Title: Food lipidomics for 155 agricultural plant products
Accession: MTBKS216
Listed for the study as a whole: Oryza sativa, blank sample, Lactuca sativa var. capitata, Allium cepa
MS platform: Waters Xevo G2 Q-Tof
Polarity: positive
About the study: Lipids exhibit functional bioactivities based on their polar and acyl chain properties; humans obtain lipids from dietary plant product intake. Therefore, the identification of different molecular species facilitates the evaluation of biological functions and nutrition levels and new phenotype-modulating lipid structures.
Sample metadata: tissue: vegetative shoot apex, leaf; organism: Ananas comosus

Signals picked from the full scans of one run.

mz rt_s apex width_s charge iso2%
549.4830 341 3.2e3 5 - -
840.6901 342 8.5e3 5 1 -
860.7152 342 6.9e3 5 1 -
714.6559 342 4.4e3 6 1 -
745.8767 342 3.8e3 9 3 -
886.6506 343 2.6e3 6 1 -
664.6016 343 2.6e3 6 - -
731.2005 343 4.2e3 7 3 -
941.6915 343 3.3e3 8 2 -
894.6891 344 3.4e3 7 - -
872.7138 345 5.9e4 6 1 18
465.5027 345 8.8e3 6 1 -
710.6659 345 5.4e3 5 1 11
1004.7616 345 4.0e3 7 1 40
816.6544 345 2.8e3 14 1 -
873.7155 346 3.1e4 9 1 6
887.5641 346 3.1e4 9 1 21
1051.7263 346 5.1e3 7 - -
1046.7677 348 2.6e4 7 1 24
716.5226 348 4.5e3 11 3 -
614.5691 348 2.7e3 8 - -
842.6836 349 1.1e4 9 1 -
814.6277 349 7.3e3 9 1 -
869.5523 349 3.7e3 10 1 20
903.5535 349 3.2e3 8 - -
959.6211 351 2.2e4 7 1 23
1053.7740 351 1.8e4 5 1 10
1043.7613 351 3.5e3 9 2 -
701.8530 351 3.3e3 10 3 -
684.6473 353 5.1e4 6 1 12
714.6217 353 1.2e4 12 1 -
758.2187 355 5.6e3 6 - -
1021.7509 355 4.1e3 6 2 -
697.5958 355 3.9e3 16 - -
641.5879 355 2.7e3 7 - -
798.6366 356 1.5e4 5 1 11
854.7042 356 1.2e4 6 1 -
529.4591 356 9.8e3 6 1 -
784.5733 356 2.8e3 15 - -
836.6968 356 2.3e3 6 1 -
874.7303 357 1.2e4 6 1 -
728.6724 357 1.0e4 6 - -
524.5375 357 4.4e3 10 1 8
1000.7336 357 4.0e3 7 - -
1046.7861 357 3.3e3 7 1 -
856.6992 359 4.3e4 7 1 -
886.7302 359 5.7e3 6 - -
999.7364 359 5.1e3 9 2 -
973.6407 360 4.8e3 8 1 -
840.6566 360 2.3e3 7 1 -
818.6824 362 2.2e4 6 1 13
1060.7845 362 1.4e4 6 1 21
747.6047 362 8.0e3 21 1 22
765.6191 362 4.0e3 7 1 -
977.7254 362 3.8e3 10 2 -
784.6500 362 2.9e3 23 - -
755.2230 362 2.6e3 7 3 -
828.6454 364 4.9e4 7 1 23
871.5705 365 1.5e6 9 1 18
1049.7910 365 7.2e3 5 - -
871.9614 365 2.6e3 5 - -
668.6538 367 3.1e4 7 1 10
872.6640 367 1.5e4 7 - -
1055.7960 367 1.2e4 6 - -
872.4260 367 6.9e3 7 - -
871.3520 367 3.6e3 9 - -
870.5670 367 3.1e3 9 - -
698.6631 369 2.3e4 7 1 -
845.7063 369 3.4e3 14 - -
933.6966 369 2.6e3 14 2 -
832.6993 371 8.3e4 8 1 19
397.3815 371 1.0e4 10 1 -
1022.7842 371 5.7e3 8 - -
933.7103 371 2.6e3 10 1 -
569.4391 371 2.4e3 17 - -
726.2048 371 2.4e3 10 - -
1048.7980 373 2.7e4 10 1 24
782.6424 373 1.6e4 8 1 -
711.5289 373 4.3e3 8 - -
401.2886 373 3.4e3 12 - -
1024.8041 373 3.1e3 14 - -
1058.2817 373 3.0e3 10 - -
1074.7985 375 2.4e4 7 - -
1076.8031 375 6.2e3 8 - -
884.7120 375 3.2e3 11 - -
911.6833 375 3.0e3 10 2 -
696.5164 375 2.4e3 8 - -
842.6564 377 2.7e4 7 1 19
642.5377 377 3.9e3 7 1 -
1036.2653 377 3.3e3 7 2 -
858.7095 379 4.1e4 11 1 20
553.4359 379 6.7e3 22 1 13
1063.8006 379 4.1e3 5 - -
1013.7418 379 2.9e3 9 2 -
1030.7835 380 2.0e4 5 1 -
830.6561 380 1.7e4 9 1 -
648.6030 382 3.0e5 9 1 15
630.5921 382 3.8e4 6 1 25
613.5666 382 3.4e4 6 1 -
712.6756 382 3.3e4 8 1 -
